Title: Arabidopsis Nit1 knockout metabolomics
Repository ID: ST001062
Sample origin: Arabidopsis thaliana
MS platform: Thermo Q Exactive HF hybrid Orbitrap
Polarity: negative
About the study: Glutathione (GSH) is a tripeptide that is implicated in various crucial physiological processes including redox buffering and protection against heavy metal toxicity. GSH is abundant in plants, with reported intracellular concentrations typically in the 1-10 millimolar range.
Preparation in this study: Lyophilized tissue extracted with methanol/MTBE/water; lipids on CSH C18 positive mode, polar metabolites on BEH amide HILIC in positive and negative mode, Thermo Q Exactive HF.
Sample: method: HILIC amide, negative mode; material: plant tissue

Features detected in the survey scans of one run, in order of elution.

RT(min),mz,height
7.60,184.059,3.2e5
7.60,182.043,3.1e5
7.60,384.080,2.9e5
7.60,250.979,2.8e5
7.60,176.020,2.7e5
7.60,272.961,2.5e5
7.61,61.987,3.6e6
7.61,125.023,6.6e5
7.62,131.034,3.5e6
7.62,85.028,1.7e6
7.62,217.033,1.6e6
7.62,297.119,1.4e6
7.62,90.027,1.0e6
7.62,95.013,9.7e5
7.62,116.071,7.6e5
7.62,83.013,5.7e5
7.62,222.983,3.7e5
7.62,178.048,3.0e5
7.62,572.017,2.8e5
7.62,343.125,2.6e6
7.62,422.026,1.8e6
7.62,182.990,1.7e6
7.62,209.066,1.4e6
7.62,294.120,1.3e6
7.62,309.113,1.2e6
7.62,160.061,1.1e6
7.62,299.098,8.3e5
7.62,177.076,7.8e5
7.62,390.054,6.0e5
7.62,212.040,5.5e5
7.62,73.028,5.3e5
7.62,341.109,4.6e5
7.62,401.112,4.3e5
7.62,234.023,3.6e5
7.62,201.001,3.3e5
7.62,102.018,3.0e5
7.62,89.008,2.8e5
7.62,383.066,2.4e5
7.63,323.135,3.8e6
7.63,191.019,2.8e6
